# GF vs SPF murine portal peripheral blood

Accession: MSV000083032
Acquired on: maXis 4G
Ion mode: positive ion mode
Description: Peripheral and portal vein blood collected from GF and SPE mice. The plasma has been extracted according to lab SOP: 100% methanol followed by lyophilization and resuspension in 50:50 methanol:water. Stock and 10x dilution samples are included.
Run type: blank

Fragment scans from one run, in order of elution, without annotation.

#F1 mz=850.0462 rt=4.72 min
strong (>30%): 808.000
medium (5-30%): 808.997 675.990 660.391 431.941 348.984 339.939 319.931 247.931 236.969 115.038
weak (<5%): 600.746 358.958 167.941

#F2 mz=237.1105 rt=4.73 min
strong (>30%): 237.110
medium (5-30%): 228.100 217.059 213.145 213.033 183.910 176.028 167.951 149.028 137.095 137.054 131.070 131.000 123.043

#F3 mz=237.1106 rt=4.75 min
strong (>30%): 237.110 123.043
medium (5-30%): 210.119 202.948 195.910 192.982 188.965 177.101 168.916 165.906 152.049 147.117 140.996 138.921

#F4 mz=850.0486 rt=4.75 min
strong (>30%): 808.000
medium (5-30%): 850.042 810.029 809.004 675.976 431.937 428.518 297.933 246.923 245.939 175.988 175.940 166.956 166.032

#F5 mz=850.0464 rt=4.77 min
strong (>30%): 808.002
medium (5-30%): 850.040 808.999 707.655 675.977 429.950 366.877 356.408 332.975 320.930 248.916 246.921 215.870 213.982

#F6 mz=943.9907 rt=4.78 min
strong (>30%): 943.989
medium (5-30%): 916.327 831.854 778.628 635.118 594.148 530.936 448.427 432.892 431.213 415.454 316.924 212.980 120.082

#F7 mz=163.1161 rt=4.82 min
strong (>30%): 160.069 151.068 149.067 139.054 137.053 118.027 109.104 106.027 84.008
medium (5-30%): 152.990 122.022 112.986 104.075 84.960

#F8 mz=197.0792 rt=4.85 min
strong (>30%): 197.081
medium (5-30%): 166.013 151.972 148.007 145.053 141.004 139.011 137.097 132.960 127.026 115.939 111.116 101.947 100.020

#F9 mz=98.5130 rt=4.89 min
strong (>30%): 96.009 87.005
medium (5-30%): 97.009 88.004

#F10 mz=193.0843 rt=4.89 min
strong (>30%): 135.046
medium (5-30%): 182.125 181.094 170.976 170.941 169.961 168.955 165.022 153.003 151.953 150.967 114.960 107.041 81.073

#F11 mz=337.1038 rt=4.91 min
strong (>30%): 337.106
medium (5-30%): 324.994 293.064 289.033 275.165 269.085 269.026 255.095 237.051 207.130 173.010 157.979 133.934 123.083

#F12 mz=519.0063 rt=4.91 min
strong (>30%): 516.498 508.008 507.499 498.494
medium (5-30%): 517.506 509.988 498.993 451.482 381.891 288.823 274.770 247.938 210.092 204.930
